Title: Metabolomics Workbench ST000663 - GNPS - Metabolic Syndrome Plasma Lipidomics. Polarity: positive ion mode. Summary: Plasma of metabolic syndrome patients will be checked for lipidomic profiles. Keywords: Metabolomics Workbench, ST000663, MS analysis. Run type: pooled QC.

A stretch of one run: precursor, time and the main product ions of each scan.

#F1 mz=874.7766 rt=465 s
strong (>30%): 184.0743 787.6633 816.6420
medium (5-30%): 467.3651 816.6988 856.7258
weak (<5%): 383.2440 467.3795 787.7067 815.5900 815.6263

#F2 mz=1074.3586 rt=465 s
strong (>30%): 355.0708 356.0710 357.0678 371.1025 372.1032 373.1015 429.0891 431.0869 445.1209 447.1167 1039.2683
medium (5-30%): 281.0522 282.0508 283.0496 297.0858 299.0651 341.0170 342.0186 343.0159 430.0897 446.1204 503.1066 504.1095 505.1050 519.1406 520.1391 521.1389 1023.2397

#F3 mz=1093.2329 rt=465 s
strong (>30%): 1093.2399
medium (5-30%): 1078.2896
weak (<5%): 413.2624

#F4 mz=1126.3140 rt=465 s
strong (>30%): 1126.3094
medium (5-30%): 355.0685 809.6116 811.6429 835.6754
weak (<5%): 69.0455 71.0637

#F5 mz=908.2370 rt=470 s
strong (>30%): 355.0704 371.1024 908.2381
medium (5-30%): 281.0498 341.0196 429.0887 445.1201
weak (<5%): 223.0631 266.9978 285.0101 297.0822 299.0616 359.0303 415.0362 447.0964 503.1105 519.1399 521.1141

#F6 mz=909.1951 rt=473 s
strong (>30%): 355.0695 356.0705 371.1014 372.1016 429.0892 430.0901 445.1203 446.1209
medium (5-30%): 223.0632 266.9989 281.0509 282.0524 297.0833 299.0615 341.0187 342.0186 359.0319 503.1072 504.1094 519.1378 520.1414
weak (<5%): 224.0634 267.9984 285.0109 298.0830 300.0651 360.0282 522.1197

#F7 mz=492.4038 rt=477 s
strong (>30%): 102.1282 363.1749 492.4012
medium (5-30%): 251.0490 419.2377 475.3149
weak (<5%): 363.1937 369.0103

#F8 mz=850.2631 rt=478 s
strong (>30%): 355.0725 371.1063 666.6169 790.6137 850.2603
medium (5-30%): 184.0707 281.0591 373.0938 429.1096 445.1358 447.1107 764.6360
weak (<5%): 341.0067

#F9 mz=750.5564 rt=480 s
strong (>30%): 750.5518
medium (5-30%): 88.1125

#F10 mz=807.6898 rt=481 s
strong (>30%): 184.0771 624.6049 624.6365 748.6216 748.6458

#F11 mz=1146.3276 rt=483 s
strong (>30%): 355.0694 371.1009 429.0878 445.1193 1111.2885 1146.3231
medium (5-30%): 281.0513 341.0175 503.1067 519.1389
weak (<5%): 221.0840 223.0628 266.9982 285.0094 295.1019 297.0821 299.0611 359.0274 369.1222 415.0350 577.1249 593.1571 651.1443 741.1963 873.2005 889.2328 1095.2557 1142.6328

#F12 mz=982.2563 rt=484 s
strong (>30%): 982.2568
medium (5-30%): 341.0169 355.0697 371.1018 429.0884 445.1189
weak (<5%): 223.0629 266.9989 281.0524 285.0091 297.0840 299.0608 359.0253 373.0757 415.0391 503.1073 519.1398 593.1486 595.1302

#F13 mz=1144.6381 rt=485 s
strong (>30%): 281.0533 355.0725 371.0986 429.0907 445.1193 503.1031 963.2717 1037.2856
medium (5-30%): 161.0939 221.0883 295.1079 341.0201 400.9848 415.0429 519.1343 577.1143 1082.5778 1084.3918 1109.2952 1109.3317

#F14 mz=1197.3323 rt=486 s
strong (>30%): 1197.3384
medium (5-30%): 601.5381 602.5374
weak (<5%): 69.0470 600.5432 1162.1960 1195.4041

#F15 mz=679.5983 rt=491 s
strong (>30%): 679.5934
medium (5-30%): 59.0621 382.2989 602.5319

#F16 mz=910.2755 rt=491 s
strong (>30%): 910.2653
medium (5-30%): 343.0190 355.0672 371.1030 372.1013 373.1057 447.1244 519.1263 879.1111
weak (<5%): 184.0714 298.0826 430.0818 431.0901 445.1175 446.1177

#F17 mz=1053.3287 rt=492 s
strong (>30%): 1053.3313
medium (5-30%): 88.1136

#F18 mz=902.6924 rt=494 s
strong (>30%): 902.6986
medium (5-30%): 184.0742 815.6985
weak (<5%): 495.4065 611.4617 613.4878 717.6202 743.5759 815.6644 837.6752 838.6736 839.6978 843.5894 843.6209 867.7058 867.7418 872.6351 899.8142

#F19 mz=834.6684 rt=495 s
strong (>30%): 834.6765
weak (<5%): 184.0725 355.0607 518.8715 632.6301 693.5809 693.6124 794.5796

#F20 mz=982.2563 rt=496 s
strong (>30%): 371.1018 982.2576
medium (5-30%): 281.0509 341.0183 355.0705 429.0894 445.1204
weak (<5%): 223.0635 266.9991 297.0832 299.0611 359.0289 415.0373 503.1068 519.1397 521.1193 593.1587 595.1377

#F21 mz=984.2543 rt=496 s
strong (>30%): 984.2579
medium (5-30%): 355.0708 356.0713 357.0694 371.1020 372.1040 373.0998 429.0893 445.1208 447.1204
weak (<5%): 223.0642 267.0005 281.0515 282.0523 283.0493 297.0832 299.0662 341.0185 342.0204 343.0160 430.0908 431.0862 446.1212 503.1063 505.1070 519.1386 520.1392 521.1371

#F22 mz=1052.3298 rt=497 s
strong (>30%): 1052.3329
medium (5-30%): 88.1133 837.7131
weak (<5%): 343.0231 371.1118

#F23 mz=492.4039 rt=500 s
strong (>30%): 102.1283 475.2932
medium (5-30%): 363.1735 419.2238 492.4013
weak (<5%): 251.0490

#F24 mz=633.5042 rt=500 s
strong (>30%): 633.5062
medium (5-30%): 369.3625

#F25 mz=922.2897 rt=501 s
strong (>30%): 445.1188 922.2907
medium (5-30%): 281.0519 341.0169 355.0695 371.1046 429.1048 519.1503
weak (<5%): 285.0378 297.0797 299.0570 429.0858 503.1141 613.5024

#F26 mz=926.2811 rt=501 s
strong (>30%): 926.2855
medium (5-30%): 221.0807 355.0757 357.0748 371.1040 373.0987 448.1150
weak (<5%): 357.0871 358.0582 359.0296 374.0971

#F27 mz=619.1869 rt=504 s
strong (>30%): 207.0351 225.0441 267.0023 281.0492 341.0160 355.3940 371.1019 445.1072 445.1275 600.6246
medium (5-30%): 223.0583 297.0754 355.0669

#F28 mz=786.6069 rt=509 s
strong (>30%): 786.6002
medium (5-30%): 184.0735
weak (<5%): 476.1840

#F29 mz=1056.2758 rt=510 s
strong (>30%): 1056.2811
medium (5-30%): 355.0718 371.1052 429.0868 445.1172
weak (<5%): 281.0478 297.0827 341.0150 359.0329 415.0507 445.1496 503.1046 503.1315 1038.7858

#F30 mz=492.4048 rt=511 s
strong (>30%): 102.1277 492.4083
medium (5-30%): 307.1089 363.1763 419.2144 475.2993
weak (<5%): 60.0840 251.0404 475.2899

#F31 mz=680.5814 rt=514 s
strong (>30%): 551.3205 607.3823 663.4529 680.5822
medium (5-30%): 379.2805 381.2970 383.3198 407.3228 439.2127 495.2616 575.5002 607.4222
weak (<5%): 263.2396 381.3132 435.3468 439.1891 463.3835 547.4578 551.3598

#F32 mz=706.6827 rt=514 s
strong (>30%): 59.0625 489.3896 573.4983 689.5771
medium (5-30%): 262.2562 337.2231 409.3282 489.4067 519.4231 647.5428

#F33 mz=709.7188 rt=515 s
strong (>30%): 88.1136 709.7109
medium (5-30%): 88.1237 460.8047 604.5914
weak (<5%): 59.0637 236.2338

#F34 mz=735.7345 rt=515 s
strong (>30%): 630.6097 735.7328
medium (5-30%): 88.1121 337.2724 610.2548 610.2725 648.6368

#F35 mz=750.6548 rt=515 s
strong (>30%): 88.1130 750.6550
medium (5-30%): 163.0799 391.2780

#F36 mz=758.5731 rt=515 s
strong (>30%): 281.0513 341.0198 355.0694 415.0352 429.0869 503.1074 758.5659
medium (5-30%): 147.0661 149.0433 184.0725 207.0347 221.0854 266.9997 295.1045 299.0597 326.9706 359.0313 475.0008
weak (<5%): 225.0463 324.9833 399.0041 400.9842 445.1195

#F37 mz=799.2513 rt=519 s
strong (>30%): 391.2892 392.2865 799.2531
medium (5-30%): 59.0677 149.0216

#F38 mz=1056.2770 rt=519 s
strong (>30%): 1056.2765
medium (5-30%): 355.0703 371.1005 429.0877 445.1189
weak (<5%): 223.0645 266.9998 281.0506 297.0814 299.0607 341.0180 359.0300 415.0358 503.1071 519.1375 593.1573 1052.8690

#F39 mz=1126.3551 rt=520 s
strong (>30%): 1126.3408
medium (5-30%): 88.1125
weak (<5%): 1061.2141

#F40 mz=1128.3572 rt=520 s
strong (>30%): 1128.3523
medium (5-30%): 88.1132
weak (<5%): 89.1184 355.0811 429.0854 921.8222

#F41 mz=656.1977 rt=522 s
strong (>30%): 439.3764
medium (5-30%): 223.0635 281.0559 297.0811 341.0125 355.0709 371.0902 429.1068 656.2042
weak (<5%): 165.1582 183.1828 639.4112

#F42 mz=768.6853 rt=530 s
strong (>30%): 467.3776 495.4052 579.5313
medium (5-30%): 88.1151 89.1151

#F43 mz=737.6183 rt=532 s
strong (>30%): 737.6147
medium (5-30%): 59.0636 702.5751 720.5703
weak (<5%): 88.1119 178.9995 432.2910 448.2833

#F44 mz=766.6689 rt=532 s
strong (>30%): 88.1114 766.6772
weak (<5%): 102.1300

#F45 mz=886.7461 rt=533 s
strong (>30%): 851.7111 886.7393
medium (5-30%): 571.4697 573.4789 595.4764 597.4900
weak (<5%): 187.1465 569.4631 575.5022 589.4832 595.4485

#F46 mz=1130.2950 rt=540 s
strong (>30%): 1130.2953
medium (5-30%): 355.0692 371.1012 429.0891 445.1204
weak (<5%): 223.0638 266.9989 281.0509 297.0813 299.0618 341.0172 359.0290 415.0364 503.1073 519.1389

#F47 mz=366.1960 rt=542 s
strong (>30%): 88.1129 279.0943
medium (5-30%): 149.0199
weak (<5%): 201.0488

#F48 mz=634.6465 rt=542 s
strong (>30%): 616.6345 634.6457
medium (5-30%): 266.2838 368.3870
weak (<5%): 88.1131 147.0811 265.2668 268.3021 283.2781 284.2963 574.2487 617.4321 632.6124

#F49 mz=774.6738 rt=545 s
strong (>30%): 774.6697
medium (5-30%): 209.0067 223.0798 227.0317 227.0636 297.1053

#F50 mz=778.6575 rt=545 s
strong (>30%): 743.6184 761.6284 778.6667
medium (5-30%): 221.0460 239.0567 266.9910 373.1098 473.3298 489.3262 491.3383 575.5036 731.5847
weak (<5%): 149.0244 193.0231 237.0429

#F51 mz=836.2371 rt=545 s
strong (>30%): 836.2340
medium (5-30%): 281.0490 355.0762 357.0661
weak (<5%): 222.0797 223.0862 282.0506 283.0463 299.0632 300.0647 343.0201 344.0338 345.0187 356.0717 358.0851 359.0258 359.0666 415.0358 417.0264 417.0480 430.1128
